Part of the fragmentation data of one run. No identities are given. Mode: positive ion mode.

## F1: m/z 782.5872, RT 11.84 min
• 724.505 <7>
• 723.504 <8>
• 643.601 <11>
• 642.595 <10>
• 641.586 <17>
• 599.486 <7>
• 578.540 <6>
• 420.303 <7>
• 363.291 <10>
• 361.268 <6>
• 337.275 <8>
• 335.326 <6>
• 264.261 <7>
• 185.075 <18>
• 184.072 <100>
• 183.994 <8>
• 146.985 <8>
• 124.999 <6>

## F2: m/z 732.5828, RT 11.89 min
• 592.567 <22>
• 591.570 <26>
• 589.533 <17>
• 549.432 <10>
• 426.320 <14>
• 422.764 <11>
• 392.287 <18>
• 367.320 <33>
• 340.293 <14>
• 339.289 <44>
• 307.308 <20>
• 185.077 <11>
• 184.072 <100>
• 175.132 <11>
• 138.057 <21>
• 135.121 <13>
• 125.004 <10>
• 97.069 <10>

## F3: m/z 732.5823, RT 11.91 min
• 675.704 <7>
• 593.589 <9>
• 592.573 <18>
• 591.567 <32>
• 590.563 <14>
• 589.539 <12>
• 367.317 <16>
• 339.288 <22>
• 338.269 <9>
• 307.290 <12>
• 248.238 <11>
• 225.250 <8>
• 185.079 <14>
• 184.074 <100>
• 183.204 <7>
• 117.045 <7>
• 98.064 <8>
• 95.031 <7>

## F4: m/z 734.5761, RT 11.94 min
• 638.491 <8>
• 594.602 <7>
• 593.586 <9>
• 592.577 <7>
• 591.561 <15>
• 531.825 <7>
• 512.525 <8>
• 510.336 <7>
• 435.819 <7>
• 340.291 <11>
• 339.290 <11>
• 269.077 <7>
• 265.248 <7>
• 204.084 <11>
• 184.072 <100>
• 155.179 <7>
• 138.054 <13>
• 135.119 <12>

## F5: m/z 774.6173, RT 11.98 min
• 772.534 <6>
• 635.580 <5>
• 633.567 <11>
• 632.574 <5>
• 614.632 <5>
• 603.527 <6>
• 601.512 <5>
• 460.203 <5>
• 413.818 <5>
• 386.284 <6>
• 308.958 <5>
• 264.269 <12>
• 204.088 <13>
• 195.002 <9>
• 186.081 <9>
• 185.077 <6>
• 184.073 <100>
• 124.994 <6>

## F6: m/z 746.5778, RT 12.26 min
• 611.392 <4>
• 607.543 <5>
• 606.547 <18>
• 605.547 <21>
• 604.532 <11>
• 603.531 <23>
• 577.524 <4>
• 341.302 <4>
• 339.280 <5>
• 308.291 <5>
• 267.261 <5>
• 247.239 <4>
• 241.202 <3>
• 186.079 <6>
• 185.076 <7>
• 184.073 <100>
• 111.115 <4>
• 109.103 <5>

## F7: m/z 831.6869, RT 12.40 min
• 831.689 <4>
• 829.671 <3>
• 776.580 <11>
• 774.527 <4>
• 747.492 <5>
• 652.602 <10>
• 651.568 <4>
• 650.584 <4>
• 627.532 <3>
• 613.589 <3>
• 534.403 <3>
• 283.021 <4>
• 265.247 <3>
• 185.075 <9>
• 184.073 <100>
• 146.981 <5>
• 125.000 <5>
• 104.107 <4>

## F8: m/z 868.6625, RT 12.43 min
• 868.672 <12>
• 866.666 <3>
• 865.652 <4>
• 864.631 <5>
• 685.625 <5>
• 681.568 <7>
• 607.544 <6>
• 606.543 <12>
• 605.545 <21>
• 604.531 <5>
• 346.108 <4>
• 265.257 <4>
• 263.233 <5>
• 186.095 <6>
• 185.074 <6>
• 184.073 <100>
• 153.180 <4>
• 146.981 <9>

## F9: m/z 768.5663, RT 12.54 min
• 768.574 <22>
• 711.521 <18>
• 709.517 <16>
• 631.575 <14>
• 629.553 <16>
• 628.540 <15>
• 627.528 <16>
• 626.508 <16>
• 625.532 <17>
• 580.531 <13>
• 577.514 <14>
• 341.308 <19>
• 195.002 <23>
• 184.072 <100>
• 164.012 <12>
• 124.999 <17>
• 120.966 <15>
• 109.099 <16>

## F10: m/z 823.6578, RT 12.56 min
• 823.647 <17>
• 809.653 <7>
• 767.573 <8>
• 765.591 <8>
• 765.535 <9>
• 764.619 <11>
• 764.572 <13>
• 763.548 <11>
• 650.516 <8>
• 641.586 <11>
• 627.525 <7>
• 621.501 <8>
• 618.558 <8>
• 566.550 <9>
• 264.268 <11>
• 184.073 <100>
• 146.984 <9>
• 120.079 <7>

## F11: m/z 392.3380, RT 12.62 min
• 381.273 <11>
• 362.272 <10>
• 297.989 <11>
• 285.177 <10>
• 270.961 <10>
• 265.271 <21>
• 264.268 <65>
• 192.966 <11>
• 184.073 <100>
• 177.116 <10>
• 166.058 <13>
• 149.018 <9>
• 125.096 <10>
• 125.001 <18>
• 114.090 <12>
• 107.096 <10>
• 104.108 <17>
• 98.981 <12>

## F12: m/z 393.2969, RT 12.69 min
• 393.293 <74>
• 341.365 <16>
• 340.351 <18>
• 323.303 <12>
• 295.186 <17>
• 290.954 <10>
• 265.271 <29>
• 264.267 <92>
• 226.036 <9>
• 198.956 <9>
• 191.856 <9>
• 184.072 <100>
• 180.955 <9>
• 178.940 <12>
• 162.944 <9>
• 150.026 <9>
• 124.999 <38>
• 104.108 <11>

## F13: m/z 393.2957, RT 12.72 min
• 393.295 <50>
• 372.770 <8>
• 372.276 <8>
• 362.265 <10>
• 340.375 <7>
• 303.175 <7>
• 292.300 <8>
• 281.171 <14>
• 265.268 <33>
• 264.268 <90>
• 262.114 <8>
• 260.162 <8>
• 184.071 <100>
• 166.062 <12>
• 149.023 <12>
• 124.998 <23>
• 119.023 <9>
• 108.860 <8>

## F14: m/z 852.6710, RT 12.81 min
• 852.679 <10>
• 848.641 <9>
• 793.678 <4>
• 793.611 <6>
• 789.562 <5>
• 671.595 <6>
• 671.494 <5>
• 666.583 <5>
• 647.591 <6>
• 635.357 <4>
• 606.542 <5>
• 589.506 <5>
• 185.073 <6>
• 184.072 <100>
• 165.160 <4>
• 146.979 <10>
• 143.090 <4>
• 125.000 <11>

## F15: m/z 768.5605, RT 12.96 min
• 768.568 <18>
• 766.541 <12>
• 709.512 <16>
• 630.529 <11>
• 629.541 <19>
• 628.529 <38>
• 627.528 <33>
• 625.514 <31>
• 342.304 <11>
• 341.305 <14>
• 339.287 <14>
• 267.264 <11>
• 264.265 <12>
• 194.998 <10>
• 184.072 <100>
• 161.134 <12>
• 125.003 <13>
• 109.101 <18>

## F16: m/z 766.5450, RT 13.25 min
• 710.542 <4>
• 628.535 <11>
• 627.531 <32>
• 626.513 <8>
• 625.515 <28>
• 624.503 <7>
• 623.499 <6>
• 355.287 <4>
• 342.311 <6>
• 341.302 <14>
• 339.289 <7>
• 203.176 <5>
• 185.077 <7>
• 184.072 <100>
• 133.101 <4>
• 121.102 <5>
• 120.969 <5>
• 105.069 <4>

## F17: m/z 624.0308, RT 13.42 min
• 622.029 <100>
• 558.016 <5>
• 540.005 <12>
• 477.992 <4>
• 475.991 <3>
• 393.968 <5>

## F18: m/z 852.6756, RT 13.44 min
• 852.668 <11>
• 850.659 <7>
• 797.528 <5>
• 782.570 <6>
• 758.572 <6>
• 711.641 <6>
• 710.643 <5>
• 649.760 <5>
• 632.025 <5>
• 596.305 <6>
• 284.190 <5>
• 227.073 <6>
• 185.076 <10>
• 184.074 <100>
• 163.015 <5>
• 151.083 <5>
• 146.981 <11>
• 83.942 <5>

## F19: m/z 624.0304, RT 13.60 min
• 624.029 <5>
• 622.029 <100>
• 558.011 <5>
• 540.004 <12>
• 477.989 <7>
• 475.992 <4>
• 413.976 <4>
• 393.970 <5>

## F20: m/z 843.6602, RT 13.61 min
• 843.660 <4>
• 660.597 <5>
• 659.592 <11>
• 655.552 <6>
• 185.080 <6>
• 184.073 <100>

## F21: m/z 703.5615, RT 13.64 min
• 703.569 <7>
• 372.115 <7>
• 360.052 <7>
• 340.291 <11>
• 339.287 <33>
• 321.273 <7>
• 314.270 <6>
• 313.270 <14>
• 279.275 <6>
• 266.274 <9>
• 265.248 <9>
• 185.076 <7>
• 184.073 <100>
• 173.021 <10>
• 155.008 <9>
• 137.131 <6>
• 135.116 <11>
• 104.108 <10>

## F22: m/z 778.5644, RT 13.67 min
• 776.657 <6>
• 723.485 <6>
• 639.556 <11>
• 637.551 <8>
• 599.500 <9>
• 597.492 <12>
• 577.516 <6>
• 392.290 <11>
• 389.309 <6>
• 387.285 <6>
• 386.267 <11>
• 385.275 <20>
• 307.303 <7>
• 202.951 <8>
• 185.075 <14>
• 184.072 <100>
• 164.996 <5>
• 146.982 <9>

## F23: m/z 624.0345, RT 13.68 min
• 624.032 <3>
• 622.029 <100>
• 558.015 <4>
• 540.005 <11>
• 477.987 <7>
• 475.995 <4>
• 455.989 <4>
• 415.968 <3>

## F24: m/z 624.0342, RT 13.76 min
• 622.029 <100>
• 558.019 <5>
• 540.005 <12>
• 477.987 <5>
• 475.995 <4>
• 455.985 <4>
• 415.971 <4>
• 393.969 <3>

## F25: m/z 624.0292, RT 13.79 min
• 622.029 <100>
• 558.015 <5>
• 540.005 <14>
• 477.989 <4>
• 393.972 <4>

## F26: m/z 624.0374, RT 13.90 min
• 624.032 <3>
• 622.030 <100>
• 540.008 <12>
• 477.987 <6>
• 413.978 <3>

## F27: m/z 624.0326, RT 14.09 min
• 624.033 <3>
• 622.029 <100>
• 558.013 <5>
• 540.005 <14>
• 477.986 <4>
• 475.992 <3>

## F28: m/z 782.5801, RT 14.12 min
• 782.572 <15>
• 723.502 <9>
• 645.614 <10>
• 642.580 <10>
• 641.586 <12>
• 639.576 <8>
• 601.551 <8>
• 599.495 <10>
• 556.696 <8>
• 506.084 <8>
• 393.296 <8>
• 389.304 <17>
• 361.265 <9>
• 184.074 <100>
• 166.074 <8>
• 164.151 <9>
• 146.980 <19>
• 105.071 <8>

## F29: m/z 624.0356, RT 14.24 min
• 624.031 <4>
• 622.030 <100>
• 558.013 <4>
• 540.003 <11>
• 477.988 <6>
• 393.972 <4>

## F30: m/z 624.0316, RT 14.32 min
• 622.030 <100>
• 558.015 <9>
• 540.003 <15>
• 477.984 <3>
• 475.992 <4>
• 455.992 <4>
• 415.973 <3>

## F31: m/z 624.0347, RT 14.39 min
• 624.036 <4>
• 622.030 <100>
• 558.016 <4>
• 540.006 <15>
• 477.988 <6>
• 475.991 <5>
• 455.988 <4>
• 393.970 <5>

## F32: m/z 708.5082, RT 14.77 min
• 665.457 <13>
• 664.445 <31>
• 663.454 <63>
• 609.413 <15>
• 609.377 <12>
• 608.402 <51>
• 607.389 <100>
• 552.324 <67>
• 551.327 <72>
• 497.277 <12>
• 496.271 <48>
• 495.265 <85>
• 439.196 <12>
• 439.025 <11>
• 383.188 <10>
• 339.277 <10>
• 251.049 <10>
• 245.231 <11>

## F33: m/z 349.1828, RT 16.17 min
• 349.179 <100>
• 347.212 <8>
• 347.164 <8>
• 311.195 <9>
• 307.209 <8>
• 292.208 <8>
• 278.170 <9>
• 265.110 <9>
• 250.104 <9>
• 245.112 <9>
• 238.109 <9>
• 229.144 <9>
• 213.106 <5>
• 203.175 <6>
• 137.104 <9>
• 135.967 <9>
• 120.046 <9>
• 113.077 <11>

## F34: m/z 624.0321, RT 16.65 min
• 622.030 <100>
• 558.012 <4>
• 540.006 <12>
• 477.988 <5>
• 475.994 <3>
• 393.969 <4>

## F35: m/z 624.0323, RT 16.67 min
• 622.029 <100>
• 558.017 <4>
• 540.005 <14>
• 477.987 <6>
• 475.993 <3>
• 455.987 <3>
• 393.970 <3>

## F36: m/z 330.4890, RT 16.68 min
• 282.879 <31>
• 265.874 <17>
• 264.871 <31>
• 247.893 <19>
• 246.858 <37>
• 236.879 <34>
• 226.892 <26>
• 218.869 <18>
• 208.883 <85>
• 202.870 <32>
• 201.867 <32>
• 200.867 <20>
• 190.871 <100>
• 185.895 <17>
• 174.875 <18>
• 172.860 <78>
• 156.865 <28>
• 129.898 <18>

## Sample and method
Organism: Homo sapiens
Instrument: maXis
Material: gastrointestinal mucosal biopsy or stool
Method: aqueous extract, maXis
Dataset: Human dataset
Tags: Human, Gastrointestinal tract
Accession: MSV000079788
